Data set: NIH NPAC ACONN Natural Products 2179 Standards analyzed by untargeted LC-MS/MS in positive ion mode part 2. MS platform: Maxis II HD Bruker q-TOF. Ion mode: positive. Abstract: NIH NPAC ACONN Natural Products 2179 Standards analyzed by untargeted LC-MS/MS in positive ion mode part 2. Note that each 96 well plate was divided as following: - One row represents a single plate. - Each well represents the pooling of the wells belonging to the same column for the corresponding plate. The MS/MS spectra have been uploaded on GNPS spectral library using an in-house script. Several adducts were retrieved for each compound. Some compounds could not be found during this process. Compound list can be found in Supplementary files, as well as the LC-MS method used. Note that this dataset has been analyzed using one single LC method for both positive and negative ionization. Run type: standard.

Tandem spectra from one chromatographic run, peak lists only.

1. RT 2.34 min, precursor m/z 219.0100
mz_array = [99.003, 107.964, 118.997, 122.981, 125.971, 132.939, 140.995, 142.968, 143.984, 152.967, 157.010, 158.984, 159.008, 160.003, 161.006, 200.975, 203.987, 219.008]
intensity_array = [14, 4, 2, 2, 5, 3, 10, 3, 27, 7, 2, 4, 100, 3, 2, 3, 2, 13]

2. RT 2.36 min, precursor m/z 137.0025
mz_array = [73.979, 77.000, 77.986, 86.002, 86.993, 88.000, 95.009, 95.999, 97.003, 100.000, 104.014, 108.009, 116.006, 116.994, 118.947, 120.947, 120.963, 126.011]
intensity_array = [7, 6, 15, 11, 56, 4, 100, 60, 13, 3, 37, 5, 15, 4, 4, 3, 6, 4]

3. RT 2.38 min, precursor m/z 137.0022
mz_array = [76.999, 77.987, 86.004, 86.942, 86.992, 87.930, 95.008, 95.981, 96.000, 96.999, 99.006, 100.972, 104.014, 105.880, 116.006, 118.008, 120.002, 125.012]
intensity_array = [11, 38, 53, 11, 49, 6, 57, 17, 100, 15, 7, 6, 32, 7, 29, 6, 6, 34]

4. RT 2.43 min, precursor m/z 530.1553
mz_array = [93.066, 103.059, 121.066, 147.046, 149.059, 150.060, 151.066, 167.069, 168.077, 203.052, 241.036, 267.073, 276.077, 351.107, 366.104, 385.093, 403.093, 445.105]
intensity_array = [16, 14, 41, 27, 100, 18, 13, 51, 22, 25, 18, 23, 62, 16, 15, 15, 22, 14]

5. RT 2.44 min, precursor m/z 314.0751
mz_array = [91.054, 98.977, 105.035, 121.063, 125.061, 128.984, 147.043, 149.061, 154.942, 167.073, 169.032, 176.992, 195.001, 211.031, 223.032, 229.038, 231.054, 257.028]
intensity_array = [21, 43, 36, 20, 18, 30, 23, 100, 13, 26, 15, 28, 55, 15, 13, 15, 13, 21]

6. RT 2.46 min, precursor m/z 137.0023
mz_array = [73.984, 77.053, 77.988, 86.003, 86.027, 86.993, 87.928, 87.989, 94.972, 95.008, 95.956, 95.996, 97.006, 104.014, 116.007, 116.988, 119.917, 125.009]
intensity_array = [7, 5, 29, 22, 6, 68, 7, 4, 7, 100, 4, 46, 16, 57, 9, 6, 4, 8]

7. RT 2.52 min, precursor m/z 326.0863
mz_array = [79.016, 117.070, 122.043, 131.077, 134.979, 148.039, 152.988, 161.102, 168.054, 169.100, 184.088, 193.044, 203.009, 206.068, 237.045, 237.081, 242.072, 266.083]
intensity_array = [34, 27, 21, 24, 100, 27, 60, 24, 25, 41, 23, 28, 22, 25, 21, 23, 21, 34]

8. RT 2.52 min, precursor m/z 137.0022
mz_array = [77.004, 77.991, 80.008, 86.001, 86.992, 87.027, 87.928, 87.988, 95.009, 95.997, 97.002, 99.005, 104.015, 105.002, 107.000, 116.007, 116.112, 118.992]
intensity_array = [13, 15, 5, 13, 100, 4, 9, 7, 50, 49, 17, 5, 30, 6, 5, 14, 6, 4]

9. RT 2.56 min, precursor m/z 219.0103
mz_array = [80.990, 91.055, 97.005, 99.005, 104.965, 116.039, 122.984, 125.970, 133.913, 134.957, 140.997, 143.983, 152.907, 158.958, 159.007, 192.962, 200.998, 219.009]
intensity_array = [5, 3, 4, 5, 3, 2, 9, 3, 3, 6, 11, 41, 4, 4, 100, 3, 4, 14]

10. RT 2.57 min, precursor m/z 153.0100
mz_array = [74.929, 78.996, 90.942, 97.008, 100.996, 101.013, 104.908, 104.999, 109.014, 110.021, 118.988, 123.007, 139.003, 140.983, 141.991, 142.993, 143.011, 150.966]
intensity_array = [14, 24, 11, 100, 9, 19, 10, 11, 7, 9, 9, 42, 14, 19, 14, 9, 7, 12]

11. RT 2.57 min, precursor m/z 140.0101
mz_array = [78.998, 79.025, 80.996, 90.988, 97.009, 97.040, 99.002, 101.013, 110.008, 116.969, 117.017, 119.014, 122.945, 124.964, 125.971]
intensity_array = [27, 34, 29, 15, 81, 15, 100, 33, 24, 14, 46, 45, 16, 86, 17]

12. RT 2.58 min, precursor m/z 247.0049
mz_array = [90.890, 90.904, 97.006, 108.914, 125.001, 140.998, 143.011, 143.982, 153.893, 157.008, 159.007, 166.029, 168.920, 168.991, 171.905, 186.931, 187.002, 189.914]
intensity_array = [8, 31, 8, 27, 18, 20, 51, 44, 27, 6, 100, 6, 46, 37, 65, 58, 82, 18]

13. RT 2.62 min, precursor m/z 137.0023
mz_array = [74.974, 77.000, 77.987, 86.003, 86.992, 87.991, 95.008, 95.998, 100.931, 101.009, 102.016, 102.955, 104.015, 105.001, 107.990, 108.012, 116.005, 125.010]
intensity_array = [4, 4, 20, 25, 70, 6, 76, 100, 3, 5, 4, 6, 41, 4, 4, 4, 14, 10]

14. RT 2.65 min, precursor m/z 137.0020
mz_array = [70.979, 71.006, 73.906, 76.991, 77.988, 86.003, 86.993, 90.998, 95.010, 95.999, 96.998, 104.014, 106.999, 116.006, 116.997, 118.023, 120.965, 126.969]
intensity_array = [5, 5, 6, 6, 14, 40, 94, 8, 84, 100, 6, 61, 5, 21, 11, 7, 8, 6]

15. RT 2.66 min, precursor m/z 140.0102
mz_array = [78.998, 86.003, 87.999, 88.991, 90.985, 95.007, 95.999, 96.986, 97.006, 99.003, 106.953, 107.960, 109.004, 122.971, 127.988, 134.154, 134.958, 137.022]
intensity_array = [91, 43, 31, 32, 20, 31, 45, 30, 96, 100, 22, 23, 41, 27, 28, 24, 34, 30]

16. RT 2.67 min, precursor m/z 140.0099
mz_array = [78.996, 80.991, 82.050, 86.996, 87.976, 90.986, 96.973, 97.005, 99.001, 104.962, 116.972, 122.954, 124.966, 125.973, 127.989, 132.968]
intensity_array = [100, 26, 17, 37, 28, 16, 16, 31, 54, 15, 37, 28, 97, 20, 14, 20]

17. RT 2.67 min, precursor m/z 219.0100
mz_array = [97.007, 116.995, 122.984, 125.973, 129.001, 134.957, 140.995, 143.983, 144.980, 145.975, 150.973, 159.008, 160.010, 161.008, 168.950, 201.002, 213.171, 219.013]
intensity_array = [6, 3, 6, 13, 3, 8, 27, 40, 3, 5, 3, 100, 4, 6, 2, 3, 2, 11]

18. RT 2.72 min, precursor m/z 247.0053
mz_array = [90.904, 99.002, 109.987, 125.003, 125.972, 141.000, 143.012, 143.983, 153.864, 153.894, 159.008, 168.917, 168.992, 171.905, 186.927, 187.004, 189.916, 204.937]
intensity_array = [16, 7, 6, 29, 10, 22, 27, 29, 7, 50, 100, 28, 36, 43, 75, 53, 15, 14]

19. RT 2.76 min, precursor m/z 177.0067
mz_array = [77.988, 86.003, 86.996, 87.999, 91.054, 95.009, 96.006, 103.996, 104.015, 105.011, 108.992, 116.006, 117.004, 117.999, 125.010, 126.010, 137.998, 147.006]
intensity_array = [9, 38, 13, 9, 14, 100, 19, 5, 40, 10, 6, 37, 13, 18, 13, 10, 6, 11]

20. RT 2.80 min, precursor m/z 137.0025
mz_array = [74.012, 76.997, 77.987, 79.021, 86.003, 86.993, 87.995, 89.943, 95.009, 95.122, 95.855, 95.998, 96.987, 100.006, 102.952, 104.014, 116.006, 125.010]
intensity_array = [4, 5, 19, 7, 15, 71, 10, 3, 100, 6, 4, 58, 4, 4, 3, 43, 8, 4]

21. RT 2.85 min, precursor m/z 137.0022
mz_array = [69.988, 77.987, 78.977, 78.994, 86.004, 86.993, 87.928, 87.993, 91.986, 95.009, 95.998, 97.001, 99.005, 99.997, 102.949, 104.014, 105.004, 116.997]
intensity_array = [7, 35, 3, 6, 30, 96, 6, 6, 8, 100, 81, 4, 7, 6, 8, 50, 5, 4]

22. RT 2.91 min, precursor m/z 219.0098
mz_array = [97.007, 110.984, 122.877, 125.972, 134.955, 140.994, 143.013, 143.984, 144.982, 146.979, 152.963, 158.934, 158.969, 159.007, 160.014, 160.918, 197.000, 219.012]
intensity_array = [8, 4, 4, 8, 4, 11, 4, 56, 7, 5, 5, 4, 4, 100, 6, 5, 4, 31]

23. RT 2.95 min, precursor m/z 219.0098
mz_array = [97.014, 99.002, 122.987, 125.975, 129.071, 138.952, 140.996, 143.984, 144.970, 158.956, 159.008, 159.117, 176.982, 177.023, 192.962, 196.956, 201.001, 219.010]
intensity_array = [3, 7, 5, 4, 2, 2, 15, 25, 2, 2, 100, 2, 2, 4, 2, 4, 8, 9]

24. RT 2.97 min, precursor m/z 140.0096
mz_array = [78.996, 80.990, 88.991, 90.991, 96.007, 97.008, 99.001, 116.999, 124.963]
intensity_array = [57, 45, 77, 14, 23, 100, 54, 16, 41]

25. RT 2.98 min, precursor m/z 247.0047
mz_array = [90.902, 108.908, 125.001, 131.092, 140.996, 143.011, 143.984, 153.894, 159.007, 167.088, 168.919, 168.991, 171.904, 172.909, 183.119, 186.929, 187.002, 189.916]
intensity_array = [23, 13, 25, 9, 24, 18, 18, 49, 96, 11, 51, 45, 80, 8, 8, 100, 38, 18]

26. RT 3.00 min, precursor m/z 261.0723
mz_array = [79.020, 95.008, 104.012, 108.992, 116.009, 125.010, 141.020, 146.010, 152.986, 157.098, 191.042, 192.963, 202.051, 219.067, 223.038, 233.082, 258.092, 259.104]
intensity_array = [100, 58, 73, 26, 62, 52, 24, 48, 28, 28, 42, 28, 24, 32, 38, 38, 28, 54]

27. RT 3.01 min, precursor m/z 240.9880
mz_array = [71.949, 82.018, 84.959, 98.976, 102.969, 120.981, 125.987, 134.033, 134.976, 138.990, 142.083, 152.993, 162.974, 164.970, 170.999, 180.984, 195.065, 198.994]
intensity_array = [2, 2, 100, 3, 32, 10, 4, 2, 9, 11, 3, 6, 13, 2, 4, 33, 3, 12]

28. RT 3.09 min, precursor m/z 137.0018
mz_array = [76.998, 77.925, 77.987, 86.003, 86.964, 86.992, 87.929, 87.992, 94.917, 95.009, 95.999, 97.007, 102.954, 104.014, 105.010, 107.002, 116.006, 125.012]
intensity_array = [8, 3, 14, 38, 3, 88, 7, 4, 3, 100, 86, 6, 7, 47, 6, 13, 12, 14]

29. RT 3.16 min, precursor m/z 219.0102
mz_array = [78.995, 79.024, 97.009, 99.005, 107.959, 122.987, 140.997, 143.016, 143.983, 150.006, 152.967, 156.996, 158.957, 159.007, 161.962, 170.000, 199.008, 219.014]
intensity_array = [8, 10, 16, 9, 5, 7, 22, 5, 54, 5, 4, 4, 6, 100, 4, 5, 5, 15]

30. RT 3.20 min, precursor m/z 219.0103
mz_array = [97.007, 99.004, 110.987, 120.982, 125.974, 134.958, 140.995, 142.978, 143.983, 153.978, 158.958, 159.007, 168.960, 175.984, 188.962, 196.957, 203.092, 219.011]
intensity_array = [5, 7, 7, 5, 16, 5, 12, 4, 28, 5, 9, 100, 4, 6, 5, 4, 5, 13]
